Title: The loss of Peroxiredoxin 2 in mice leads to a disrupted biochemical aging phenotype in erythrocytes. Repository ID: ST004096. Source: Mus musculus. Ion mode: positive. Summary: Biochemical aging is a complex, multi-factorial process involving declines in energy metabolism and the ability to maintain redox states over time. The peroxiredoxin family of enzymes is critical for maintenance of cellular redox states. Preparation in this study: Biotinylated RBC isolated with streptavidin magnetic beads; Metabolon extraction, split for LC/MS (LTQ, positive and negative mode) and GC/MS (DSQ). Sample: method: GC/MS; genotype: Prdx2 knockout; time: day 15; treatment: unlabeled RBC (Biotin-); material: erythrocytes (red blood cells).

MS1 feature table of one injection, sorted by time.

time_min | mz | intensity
15.77 | 177.3 | 7.6e4
15.78 | 194.4 | 7.2e4
15.78 | 203.9 | 7.0e4
15.78 | 206.2 | 3.0e5
15.78 | 71.9 | 1.1e5
15.79 | 192.2 | 1.3e5
15.79 | 131.1 | 7.7e4
15.79 | 145.1 | 1.1e5
15.79 | 339.4 | 8.3e4
15.79 | 204.4 | 9.4e4
15.79 | 117.2 | 6.3e4
15.80 | 324.7 | 9.0e4
15.81 | 268.2 | 8.7e4
15.81 | 55.2 | 8.2e4
15.81 | 324.3 | 8.0e4
15.81 | 210.1 | 6.8e4
15.82 | 429.6 | 8.9e4
15.82 | 253.1 | 8.2e4
15.82 | 89.1 | 7.4e4
15.82 | 250.7 | 7.4e4
15.82 | 204.9 | 1.3e5
15.82 | 266.8 | 1.2e5
15.82 | 197.2 | 7.7e4
15.82 | 401.1 | 7.0e4
15.82 | 265.7 | 1.1e5
15.82 | 344.1 | 8.5e4
15.83 | 205.6 | 2.0e5
15.83 | 340.4 | 1.3e5
15.83 | 218.9 | 8.8e4
15.83 | 96.8 | 7.7e4
15.83 | 179.1 | 6.3e4
15.84 | 135.1 | 9.9e4
15.84 | 163.0 | 7.5e4
15.84 | 95.1 | 7.0e4
15.85 | 132.1 | 8.2e4
15.85 | 266.1 | 7.1e4
15.86 | 96.4 | 1.1e5
15.86 | 429.9 | 1.1e5
15.86 | 326.1 | 1.1e5
15.86 | 221.4 | 9.2e4
15.86 | 210.2 | 7.6e4
15.86 | 328.1 | 8.0e4
15.87 | 220.8 | 1.5e5
15.87 | 343.4 | 7.2e4
15.88 | 205.3 | 1.3e5
15.88 | 204.6 | 1.1e5
15.88 | 219.0 | 6.8e4
15.89 | 190.3 | 9.2e4
15.89 | 115.0 | 7.5e4
15.89 | 341.3 | 3.1e5
15.90 | 325.0 | 2.0e5
15.90 | 77.0 | 7.3e4
15.90 | 189.3 | 6.8e4
15.90 | 267.7 | 6.6e4
15.91 | 149.1 | 1.3e5
15.91 | 356.2 | 1.0e5
15.91 | 117.3 | 7.6e4
15.91 | 312.1 | 6.4e4
15.91 | 117.0 | 8.2e4
15.92 | 279.3 | 1.3e5
15.92 | 251.1 | 9.7e4
15.92 | 268.1 | 7.0e4
15.93 | 205.0 | 1.7e5
15.93 | 266.4 | 7.6e4
15.93 | 313.4 | 7.1e4
15.93 | 146.7 | 2.3e5
15.93 | 195.1 | 7.6e4
15.94 | 145.8 | 8.2e4
15.94 | 192.2 | 1.4e5
15.94 | 129.1 | 9.5e4
15.95 | 264.9 | 1.5e5
15.95 | 132.6 | 1.3e5
15.95 | 415.0 | 1.1e5
15.95 | 196.9 | 6.7e4
15.95 | 222.2 | 6.3e4
15.96 | 340.3 | 1.2e5
15.96 | 96.4 | 1.3e5
15.96 | 249.1 | 1.0e5
15.96 | 163.0 | 6.9e4
15.96 | 329.1 | 6.5e4
15.96 | 429.2 | 1.6e5
15.96 | 204.3 | 1.0e5
15.96 | 219.1 | 8.6e4
15.96 | 210.3 | 7.7e4
15.96 | 57.0 | 7.6e4
15.97 | 357.2 | 7.9e4
15.97 | 179.2 | 6.8e4
15.97 | 489.2 | 6.3e4
15.97 | 55.1 | 9.2e4
15.97 | 431.2 | 7.4e4
15.97 | 87.7 | 7.4e4
15.98 | 205.5 | 1.9e5
15.98 | 280.5 | 1.4e5
15.98 | 135.1 | 1.2e5
15.98 | 95.3 | 7.9e4
15.98 | 284.1 | 7.5e4
15.99 | 132.5 | 1.4e5
15.99 | 309.0 | 6.7e4
15.99 | 295.0 | 8.4e4
15.99 | 210.0 | 7.5e4
15.99 | 324.5 | 7.1e4
15.99 | 253.4 | 6.9e4
15.99 | 132.0 | 6.5e4
16.00 | 297.3 | 8.1e4
16.00 | 355.1 | 1.9e5
16.01 | 146.2 | 8.0e4
16.01 | 265.3 | 9.8e4
16.01 | 96.8 | 7.6e4
16.01 | 218.8 | 7.1e4
16.01 | 310.8 | 6.8e4
16.01 | 355.5 | 1.3e5
16.01 | 119.0 | 9.9e4
16.01 | 210.2 | 8.9e4
16.01 | 400.8 | 7.6e4
16.01 | 223.1 | 6.7e4
16.01 | 88.2 | 6.6e4
16.02 | 69.1 | 6.8e4
16.02 | 430.2 | 1.2e5
16.02 | 117.2 | 7.3e4
16.03 | 72.1 | 1.4e5
16.03 | 176.6 | 6.3e4
16.04 | 326.2 | 9.2e4
16.04 | 220.7 | 8.3e4
16.04 | 489.1 | 7.3e4
16.05 | 431.1 | 7.9e4
16.05 | 96.9 | 7.6e4
16.05 | 194.1 | 7.2e4
16.06 | 401.2 | 7.3e4
16.06 | 89.0 | 6.6e4
16.07 | 343.1 | 1.5e5
16.07 | 250.9 | 9.8e4
16.07 | 72.0 | 1.0e5
16.07 | 324.4 | 1.0e5
16.07 | 253.1 | 8.0e4
16.07 | 329.0 | 7.1e4
16.08 | 133.2 | 1.5e5
16.08 | 135.2 | 1.1e5
16.08 | 400.9 | 9.7e4
16.08 | 161.2 | 6.3e4
16.08 | 428.7 | 1.1e5
16.08 | 96.4 | 9.2e4
16.08 | 121.0 | 6.4e4
16.08 | 205.2 | 1.6e5
16.08 | 339.2 | 8.6e4
16.08 | 279.0 | 8.2e4
16.08 | 268.1 | 7.4e4
16.08 | 204.2 | 7.0e4
16.08 | 265.6 | 6.6e4
16.09 | 221.1 | 1.8e5
16.09 | 328.0 | 8.4e4
16.09 | 326.0 | 6.4e4
16.09 | 429.9 | 9.0e4
16.09 | 414.5 | 8.2e4
16.10 | 279.8 | 8.6e4
16.11 | 195.1 | 1.0e5
16.11 | 163.0 | 8.3e4
16.11 | 146.4 | 1.2e5
16.12 | 131.1 | 7.5e4
16.12 | 489.3 | 7.2e4
16.14 | 205.7 | 1.7e5
16.14 | 383.7 | 6.4e4
16.15 | 343.1 | 1.6e5
16.15 | 117.1 | 7.1e4
16.15 | 269.1 | 6.7e4
16.16 | 135.0 | 1.2e5
16.16 | 415.1 | 8.9e4
16.16 | 132.7 | 8.4e4
16.16 | 95.5 | 7.4e4
16.17 | 165.0 | 8.1e4
16.18 | 72.3 | 2.9e5
16.18 | 197.2 | 8.3e4
16.18 | 328.0 | 8.1e4
16.18 | 280.1 | 1.6e5
16.18 | 265.3 | 9.2e4
16.19 | 415.1 | 1.1e5
16.19 | 97.0 | 7.6e4
16.20 | 205.2 | 1.5e5
16.20 | 132.3 | 8.5e4
16.20 | 401.1 | 7.0e4
16.20 | 354.5 | 6.7e4
16.20 | 146.4 | 1.7e5
16.20 | 210.1 | 7.9e4
16.20 | 295.0 | 6.9e4
16.20 | 145.8 | 6.5e4
16.20 | 205.8 | 2.2e5
16.20 | 222.3 | 9.8e4
16.20 | 279.1 | 7.2e4
16.20 | 115.1 | 6.3e4
16.21 | 416.1 | 7.8e4
16.21 | 177.1 | 1.0e5
16.21 | 356.1 | 8.3e4
16.22 | 280.5 | 1.8e5
16.22 | 149.3 | 9.0e4
16.22 | 135.3 | 6.7e4
16.22 | 414.6 | 6.9e4
16.23 | 430.2 | 9.6e4
16.23 | 194.0 | 7.2e4
16.23 | 284.0 | 7.0e4
16.23 | 149.1 | 1.3e5
16.23 | 325.8 | 1.1e5
16.23 | 115.1 | 6.4e4
16.24 | 59.1 | 8.2e4
16.24 | 251.3 | 8.8e4
16.24 | 177.4 | 8.3e4
16.25 | 119.0 | 9.6e4
16.25 | 428.7 | 9.1e4
16.25 | 103.2 | 8.0e4
16.25 | 89.0 | 6.6e4
16.25 | 125.2 | 6.5e4
16.25 | 205.3 | 1.3e5
16.25 | 326.2 | 9.7e4
16.25 | 355.5 | 9.7e4
16.25 | 264.7 | 9.5e4
16.25 | 61.0 | 8.0e4
16.25 | 190.2 | 7.3e4
16.26 | 71.3 | 7.6e4
16.26 | 416.2 | 6.9e4
16.27 | 149.2 | 7.8e4
16.28 | 97.0 | 6.7e4
16.28 | 194.1 | 8.1e4
16.28 | 428.5 | 8.8e4
16.28 | 343.3 | 8.0e4
16.29 | 324.8 | 1.4e5
16.29 | 430.0 | 8.2e4
16.29 | 432.1 | 7.0e4
16.29 | 343.0 | 1.3e5
16.29 | 356.3 | 6.9e4
16.29 | 431.2 | 6.5e4
16.30 | 190.6 | 1.5e5
16.30 | 401.1 | 9.3e4
16.30 | 71.8 | 1.0e5
16.30 | 326.0 | 8.0e4
16.31 | 149.1 | 9.3e4
16.31 | 340.0 | 8.5e4
16.32 | 204.3 | 8.6e4
16.32 | 416.3 | 7.2e4
16.32 | 340.6 | 1.9e5
16.32 | 146.3 | 1.0e5
16.32 | 220.2 | 6.9e4
16.33 | 188.5 | 7.2e4
16.33 | 104.9 | 6.4e4
16.33 | 356.1 | 8.4e4
16.33 | 431.1 | 6.3e4
16.34 | 190.2 | 1.1e5
16.34 | 115.1 | 7.3e4
16.34 | 222.5 | 6.4e4
16.35 | 205.7 | 1.8e5
16.35 | 204.7 | 1.3e5
16.35 | 148.1 | 1.6e5
16.35 | 96.8 | 8.2e4
16.35 | 78.2 | 7.8e4
16.35 | 134.2 | 7.2e4
16.35 | 89.0 | 6.8e4
16.36 | 219.2 | 8.5e4
16.36 | 266.1 | 7.2e4
16.37 | 416.0 | 9.0e4
16.37 | 210.1 | 7.2e4
16.37 | 429.0 | 1.4e5
16.37 | 415.3 | 6.4e4
16.38 | 325.4 | 1.1e5
16.39 | 164.4 | 6.9e4
16.39 | 220.8 | 6.9e4
16.39 | 344.1 | 6.3e4
16.40 | 310.5 | 1.7e5
16.40 | 95.4 | 9.1e4
16.40 | 57.2 | 6.6e4
16.40 | 131.1 | 6.3e4
16.40 | 129.1 | 2.0e5
16.40 | 103.0 | 8.7e4
16.40 | 69.0 | 8.0e4
16.40 | 55.1 | 8.5e4
16.40 | 429.6 | 6.9e4
16.40 | 308.6 | 6.6e4
16.41 | 354.8 | 1.1e5
16.42 | 189.3 | 6.6e4
16.42 | 192.1 | 1.3e5
16.42 | 179.1 | 1.0e5
16.42 | 197.2 | 7.8e4
16.42 | 203.3 | 7.7e4
16.42 | 71.9 | 7.6e4
16.43 | 282.1 | 2.8e5
16.43 | 149.1 | 9.5e4
16.43 | 268.1 | 7.7e4
16.43 | 118.9 | 7.6e4
16.43 | 268.9 | 7.5e4
16.43 | 251.1 | 7.3e4
16.43 | 356.2 | 6.8e4
16.43 | 205.2 | 2.0e5
16.43 | 265.1 | 1.4e5
16.43 | 220.8 | 8.4e4
16.43 | 117.1 | 8.1e4
16.43 | 87.1 | 6.3e4
16.43 | 326.8 | 1.5e5
16.43 | 325.6 | 1.3e5
16.43 | 249.1 | 1.1e5
16.43 | 195.2 | 7.9e4
16.43 | 97.2 | 6.6e4
16.44 | 75.1 | 2.0e5
16.44 | 72.3 | 2.5e5
16.44 | 324.8 | 1.3e5
16.45 | 429.1 | 2.0e5
16.45 | 96.8 | 7.4e4
16.45 | 415.1 | 1.1e5
16.45 | 176.8 | 9.9e4
16.45 | 77.0 | 7.7e4
16.46 | 204.0 | 7.3e4
16.47 | 354.9 | 1.8e5
16.47 | 415.7 | 6.5e4
16.47 | 135.1 | 1.1e5
16.47 | 145.3 | 9.1e4
16.47 | 339.9 | 8.6e4
16.47 | 205.9 | 1.8e5
16.47 | 197.1 | 8.4e4
16.47 | 220.4 | 7.5e4
16.47 | 132.2 | 6.6e4
16.48 | 210.0 | 7.9e4
16.49 | 195.1 | 7.6e4
16.50 | 75.3 | 1.2e5
16.50 | 266.1 | 1.0e5
16.50 | 399.1 | 7.5e4
16.50 | 131.0 | 9.9e4
16.50 | 431.3 | 7.5e4
16.50 | 72.2 | 1.4e5
16.50 | 279.5 | 7.9e4
16.50 | 251.0 | 7.1e4
16.51 | 417.0 | 6.9e4
16.51 | 295.1 | 6.6e4
16.52 | 355.1 | 1.9e5
16.52 | 313.4 | 6.3e4
16.52 | 311.2 | 7.6e4
16.53 | 96.1 | 2.5e5
16.53 | 268.1 | 1.1e5
16.54 | 190.6 | 1.8e5
16.54 | 135.1 | 1.1e5
16.54 | 119.0 | 8.3e4
16.54 | 204.5 | 9.0e4
16.54 | 163.1 | 8.8e4
16.56 | 253.3 | 7.6e4
16.56 | 203.0 | 8.2e4
16.57 | 239.1 | 6.6e4
16.57 | 210.2 | 9.3e4
16.57 | 145.8 | 7.7e4
16.58 | 72.0 | 1.1e5
16.58 | 266.5 | 1.0e5
16.58 | 415.0 | 8.2e4
16.58 | 325.0 | 1.7e5
16.59 | 67.1 | 6.8e4
16.59 | 163.0 | 7.1e4
16.60 | 429.4 | 1.0e5
16.60 | 340.4 | 1.3e5
16.60 | 356.1 | 6.5e4
16.61 | 205.9 | 1.9e5
16.61 | 430.2 | 1.0e5
16.61 | 355.6 | 7.2e4
16.62 | 197.1 | 7.3e4
16.62 | 177.5 | 8.1e4
16.62 | 415.2 | 7.4e4
16.62 | 131.1 | 6.8e4
16.63 | 282.1 | 3.0e5
16.63 | 163.3 | 7.2e4
16.63 | 222.1 | 6.9e4
16.63 | 328.1 | 6.3e4
16.63 | 280.2 | 1.1e5
16.63 | 119.0 | 9.3e4
16.63 | 132.1 | 8.7e4
16.64 | 343.2 | 1.1e5
16.64 | 146.5 | 1.7e5
16.64 | 190.2 | 6.4e4
16.64 | 57.2 | 6.4e4
16.64 | 177.0 | 1.3e5
16.64 | 429.4 | 1.0e5
16.64 | 356.2 | 6.5e4
16.65 | 326.6 | 1.2e5
16.65 | 135.1 | 1.1e5
16.65 | 195.2 | 9.9e4
16.66 | 194.1 | 7.1e4
16.67 | 340.6 | 3.0e5
16.67 | 324.8 | 1.6e5
16.67 | 96.6 | 1.4e5
16.67 | 189.2 | 7.4e4
16.67 | 66.0 | 7.2e4
16.68 | 340.2 | 1.1e5
16.68 | 103.0 | 9.6e4
16.68 | 71.7 | 9.2e4
16.68 | 162.9 | 6.6e4
16.68 | 339.4 | 6.5e4
16.68 | 192.5 | 1.0e5
16.68 | 279.2 | 7.2e4
16.68 | 278.7 | 6.7e4
16.69 | 280.1 | 1.3e5
16.69 | 251.0 | 7.9e4
16.69 | 190.6 | 1.4e5
16.70 | 339.8 | 9.3e4
16.70 | 401.2 | 7.6e4
16.70 | 77.1 | 6.7e4
16.70 | 66.1 | 6.6e4
16.71 | 204.6 | 9.9e4
16.71 | 218.9 | 8.7e4
16.71 | 117.2 | 7.4e4
16.72 | 149.1 | 1.0e5
